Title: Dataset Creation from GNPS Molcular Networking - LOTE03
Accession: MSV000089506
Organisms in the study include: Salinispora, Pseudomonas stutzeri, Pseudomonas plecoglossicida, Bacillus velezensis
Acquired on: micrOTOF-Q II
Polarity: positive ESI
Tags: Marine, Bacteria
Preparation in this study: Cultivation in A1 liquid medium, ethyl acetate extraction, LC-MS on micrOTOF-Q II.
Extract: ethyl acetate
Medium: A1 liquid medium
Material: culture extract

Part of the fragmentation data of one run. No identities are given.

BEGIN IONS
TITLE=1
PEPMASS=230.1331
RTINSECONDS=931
91.048 10
92.035 5
93.044 5
103.050 26
104.054 13
106.066 13
109.088 5
111.093 5
115.053 100
116.060 12
117.065 7
118.060 12
123.114 7
126.036 5
127.058 17
128.058 83
129.065 58
130.072 12
141.064 22
142.066 7
143.118 6
144.043 5
155.062 13
156.075 20
167.074 7
211.085 5
212.111 14
213.105 5
END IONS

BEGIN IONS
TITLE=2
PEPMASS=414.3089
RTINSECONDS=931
93.064 28
99.031 23
108.046 19
130.066 100
264.107 18
271.218 25
272.088 18
277.134 21
283.108 25
287.085 26
295.184 34
297.106 26
336.079 19
339.245 19
349.192 21
354.215 25
364.122 18
367.129 40
368.110 34
371.208 18
379.279 25
380.251 18
384.188 22
395.186 24
396.205 31
396.327 65
397.324 28
412.307 53
END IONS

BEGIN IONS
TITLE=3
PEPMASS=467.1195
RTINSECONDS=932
130.072 28
144.042 30
258.061 21
270.093 22
271.086 34
273.099 27
291.094 50
293.042 25
296.092 62
319.108 29
328.187 22
333.070 37
337.256 35
379.291 54
392.140 39
393.154 42
397.288 34
403.191 30
412.274 22
415.313 52
422.085 20
423.091 23
430.310 100
431.305 53
432.340 26
448.326 68
450.094 23
465.213 56
END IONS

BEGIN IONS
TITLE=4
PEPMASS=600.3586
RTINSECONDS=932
118.088 20
263.119 24
287.075 20
289.197 23
298.219 19
310.203 18
329.172 21
353.250 40
355.272 59
356.276 56
367.107 19
368.139 19
373.122 23
373.278 100
378.152 20
398.340 25
401.237 29
407.154 20
409.245 19
465.153 22
511.123 23
528.325 27
529.316 21
546.303 18
547.309 22
583.266 21
585.364 23
597.215 20
END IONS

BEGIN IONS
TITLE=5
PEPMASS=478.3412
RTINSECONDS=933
130.064 13
256.109 12
271.087 22
275.098 15
298.275 23
299.111 22
316.292 100
317.109 13
317.286 30
320.131 19
325.117 12
334.126 12
343.133 22
344.122 12
347.147 13
358.295 23
360.081 66
388.199 14
390.123 37
391.133 34
404.135 31
432.152 12
459.185 12
460.129 13
460.301 15
476.137 17
476.248 22
478.337 89
END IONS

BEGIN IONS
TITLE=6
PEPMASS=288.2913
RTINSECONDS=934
97.000 2
98.038 3
100.066 3
101.030 7
103.044 3
104.024 2
105.063 6
106.084 10
107.086 3
114.007 1
117.069 2
123.038 2
130.056 2
132.029 1
135.153 2
143.048 2
144.049 4
259.095 3
259.163 3
260.097 3
271.161 4
272.131 6
272.251 3
273.104 2
273.225 3
274.058 2
286.073 2
288.290 100
END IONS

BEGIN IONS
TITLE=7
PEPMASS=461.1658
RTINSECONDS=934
107.088 7
144.039 6
258.089 8
259.083 100
260.086 20
261.087 7
272.103 9
272.195 7
280.247 6
286.188 7
287.082 69
288.077 16
294.109 6
298.087 6
308.252 9
312.035 6
326.111 8
326.232 24
362.302 13
387.330 11
390.286 11
401.107 8
408.307 9
415.191 6
428.324 6
442.168 9
443.181 14
445.223 7
END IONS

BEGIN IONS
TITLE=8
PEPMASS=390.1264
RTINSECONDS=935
93.059 39
101.057 53
116.053 55
130.997 38
147.076 41
255.047 39
271.211 66
275.118 53
277.974 42
287.118 68
289.102 43
298.103 42
299.216 71
301.106 37
303.199 38
306.139 37
316.074 37
317.230 37
319.212 46
329.154 62
343.154 96
344.143 85
345.130 63
353.245 100
354.273 54
371.237 89
372.275 66
388.275 59
END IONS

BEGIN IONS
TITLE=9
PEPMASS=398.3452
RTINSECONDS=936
98.091 10
99.095 1
398.342 100
END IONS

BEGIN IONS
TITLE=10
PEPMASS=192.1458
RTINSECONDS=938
91.048 49
92.052 4
97.066 2
100.072 6
119.046 100
120.049 10
130.060 2
END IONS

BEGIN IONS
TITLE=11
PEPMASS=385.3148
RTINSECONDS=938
96.040 30
111.049 19
117.055 16
119.050 55
120.050 16
256.073 17
264.118 18
265.037 16
267.071 28
268.003 18
269.067 21
293.071 100
295.063 17
325.135 27
331.189 20
334.656 17
338.176 19
338.699 17
339.132 17
341.100 17
349.255 20
366.178 17
367.134 25
367.274 21
368.129 38
369.075 24
370.214 23
383.150 56
END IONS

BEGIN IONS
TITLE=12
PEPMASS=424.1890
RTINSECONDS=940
105.066 4
119.076 2
257.110 2
259.107 2
260.099 2
262.139 2
264.069 5
272.116 11
273.119 6
274.137 5
277.213 3
290.128 18
291.140 4
292.070 5
306.103 2
307.109 2
335.238 2
353.252 32
354.244 10
362.311 3
371.260 48
372.258 10
379.113 2
380.126 2
390.207 3
406.184 5
422.240 2
424.188 100
END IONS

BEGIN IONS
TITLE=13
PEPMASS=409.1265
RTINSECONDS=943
105.068 11
107.082 10
110.060 11
176.050 12
257.109 16
264.066 40
273.116 14
292.065 17
293.212 10
294.084 12
315.070 75
316.079 31
337.257 23
338.256 12
339.276 14
349.107 11
354.268 17
355.264 100
356.265 34
357.262 12
362.061 67
363.060 20
365.154 11
372.284 18
373.280 30
381.125 21
390.284 23
407.307 13
END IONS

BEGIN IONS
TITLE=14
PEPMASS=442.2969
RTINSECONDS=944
120.071 100
262.086 18
269.114 22
273.181 23
277.226 40
278.110 22
282.123 24
283.214 21
295.103 27
300.094 26
308.084 34
323.117 19
335.063 19
344.114 22
351.220 19
367.006 22
371.273 35
394.170 22
395.150 25
397.269 21
401.144 19
410.111 21
410.300 19
411.124 25
412.130 50
413.148 46
426.313 19
440.156 84
END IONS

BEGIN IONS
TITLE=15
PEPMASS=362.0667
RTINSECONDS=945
105.035 3
117.044 4
118.055 5
121.100 3
130.069 5
258.133 4
269.061 4
282.212 4
288.078 3
300.072 3
300.166 3
307.212 3
314.143 17
315.071 100
316.075 15
317.060 6
321.067 4
326.195 4
328.084 4
329.097 8
331.120 4
333.132 3
342.132 6
343.171 4
344.132 3
345.200 3
360.140 27
362.068 33
END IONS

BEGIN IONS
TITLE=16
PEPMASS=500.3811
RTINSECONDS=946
98.089 22
115.060 17
117.090 58
121.049 27
273.096 47
275.038 37
291.210 63
309.224 33
310.110 18
323.124 22
329.117 17
342.167 16
349.265 30
356.192 18
380.314 33
381.092 25
382.118 21
382.337 95
384.174 18
416.150 19
439.113 18
455.117 19
462.268 21
464.306 17
481.292 22
483.349 100
498.063 20
498.384 51
END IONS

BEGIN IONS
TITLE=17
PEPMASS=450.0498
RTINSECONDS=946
105.067 24
286.984 58
288.064 16
288.998 50
296.009 33
299.121 16
304.109 18
305.111 21
309.266 100
310.255 28
314.979 71
324.013 18
332.989 18
337.251 17
355.268 81
356.279 26
373.035 63
373.271 19
375.022 17
376.056 30
377.053 19
404.035 69
406.166 36
414.303 45
430.299 34
431.285 19
448.150 19
448.291 66
END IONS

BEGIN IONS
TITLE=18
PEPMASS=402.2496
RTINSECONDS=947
98.090 13
103.048 10
107.079 13
110.057 8
119.081 7
130.086 7
269.081 10
271.113 8
289.147 7
311.086 9
311.218 9
314.250 7
324.145 11
327.233 10
330.091 10
341.292 11
342.094 10
350.198 8
355.098 8
355.228 8
359.173 9
365.839 8
369.138 9
384.115 8
385.302 33
399.341 28
400.141 22
400.344 100
END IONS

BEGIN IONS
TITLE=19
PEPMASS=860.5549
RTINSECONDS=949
299.251 18
313.264 19
315.090 14
353.251 37
353.361 20
355.123 18
357.226 15
371.253 42
372.278 14
389.279 51
390.264 18
404.303 25
405.252 15
407.277 15
414.285 14
424.310 100
425.300 29
429.334 18
438.281 18
452.336 14
456.205 17
465.300 20
483.271 18
500.305 34
513.227 14
537.482 38
845.630 27
860.547 52
END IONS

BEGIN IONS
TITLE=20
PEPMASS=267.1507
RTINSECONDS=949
92.919 7
93.050 23
93.994 5
94.065 54
94.973 8
95.075 14
96.034 6
102.963 5
104.057 12
105.063 11
106.062 13
107.075 13
110.072 19
115.091 7
119.094 11
120.079 10
121.932 5
122.060 100
123.081 14
125.097 9
130.060 13
131.068 11
145.036 8
150.088 54
151.099 14
179.092 6
239.907 7
265.083 12
END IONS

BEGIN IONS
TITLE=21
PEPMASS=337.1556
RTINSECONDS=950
91.054 20
92.052 9
95.057 9
103.051 17
105.057 12
130.065 100
131.065 9
142.096 11
273.197 9
275.110 12
276.100 36
277.083 18
279.086 12
290.113 16
291.072 19
291.190 33
295.182 11
296.178 9
297.064 10
302.219 12
305.063 11
318.185 12
319.135 13
320.172 11
322.114 25
323.109 14
328.217 12
335.101 18
END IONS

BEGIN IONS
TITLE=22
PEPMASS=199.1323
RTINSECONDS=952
90.034 8
91.049 64
92.053 18
93.044 22
94.056 32
95.052 16
96.056 10
102.039 9
103.055 8
104.039 12
105.069 8
107.060 67
108.072 21
114.066 5
115.048 49
117.062 9
118.065 12
119.086 11
120.928 4
121.068 100
122.079 24
127.049 8
128.061 98
129.061 27
139.085 42
145.064 10
154.054 9
155.052 10
END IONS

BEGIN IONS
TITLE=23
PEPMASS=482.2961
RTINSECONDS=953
97.067 19
105.063 27
130.061 21
269.123 15
290.075 18
304.124 15
330.064 15
335.251 16
339.258 50
347.114 40
350.111 15
350.231 14
353.111 14
356.192 14
368.129 20
373.101 15
403.236 21
418.289 16
427.293 28
430.327 17
431.307 15
446.306 17
448.323 15
463.270 21
464.282 100
465.254 16
480.306 31
482.296 44
END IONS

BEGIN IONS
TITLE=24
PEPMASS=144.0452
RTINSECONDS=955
99.022 29
112.024 51
113.022 100
114.032 23
116.049 29
117.051 18
144.044 27
END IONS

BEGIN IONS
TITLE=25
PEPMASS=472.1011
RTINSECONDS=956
105.065 30
116.050 36
121.028 27
133.065 27
144.058 50
280.141 64
284.131 44
297.129 54
298.156 32
301.064 100
303.188 28
306.093 26
307.179 27
311.082 36
326.075 28
340.108 41
356.057 36
358.105 31
364.307 29
381.309 42
382.320 66
394.145 33
395.142 25
411.290 28
417.313 42
429.238 33
456.118 35
470.236 92
END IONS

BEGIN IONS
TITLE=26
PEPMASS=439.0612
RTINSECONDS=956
130.069 4
153.062 4
267.049 4
273.182 6
298.107 4
301.053 4
305.113 5
308.152 4
320.024 5
321.075 5
323.127 4
330.097 4
330.191 4
335.091 4
345.086 6
363.047 5
363.138 5
367.284 4
376.026 5
385.247 8
386.302 5
387.259 5
391.054 18
392.096 6
424.053 6
437.169 8
437.327 5
439.061 100
END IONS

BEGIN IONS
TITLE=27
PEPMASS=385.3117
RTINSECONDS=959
95.071 23
116.044 26
117.051 24
119.097 24
130.055 26
261.156 27
270.083 42
271.099 30
274.099 28
277.224 24
279.230 24
281.218 34
306.226 26
315.192 32
321.137 32
324.201 29
333.232 33
338.159 37
339.242 32
349.294 39
351.279 30
365.115 33
367.163 100
367.290 38
368.174 29
369.181 55
383.164 44
383.295 29
END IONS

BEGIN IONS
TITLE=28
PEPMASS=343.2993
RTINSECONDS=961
98.055 17
99.062 8
105.057 16
117.065 13
132.029 8
240.250 21
251.058 9
254.086 10
255.099 32
266.086 9
267.134 10
281.095 100
282.110 65
283.106 17
294.114 10
295.093 11
298.163 8
300.112 35
304.127 12
309.184 13
317.155 10
324.140 12
325.185 17
326.169 9
328.116 27
329.111 11
341.152 10
341.243 13
END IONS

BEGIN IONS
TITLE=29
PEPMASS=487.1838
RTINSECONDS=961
143.072 20
169.070 13
176.050 14
256.105 13
257.108 18
266.136 10
284.140 18
285.024 8
287.064 15
294.123 78
295.128 30
314.181 9
322.124 100
323.122 11
324.139 9
331.180 10
355.058 9
370.126 65
371.112 13
384.074 18
411.183 56
412.069 10
412.186 33
416.128 9
440.152 15
459.191 8
469.224 9
485.302 15
END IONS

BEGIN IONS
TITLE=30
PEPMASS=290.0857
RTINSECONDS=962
91.052 9
95.082 5
100.079 3
103.052 6
105.068 4
106.096 5
108.079 3
115.045 3
117.057 3
123.040 3
123.119 3
130.062 4
135.082 3
137.062 3
217.070 3
246.102 4
258.097 4
264.138 3
271.063 4
273.200 17
274.044 18
274.162 6
275.062 79
276.073 30
284.143 3
288.113 7
288.293 54
290.085 100
END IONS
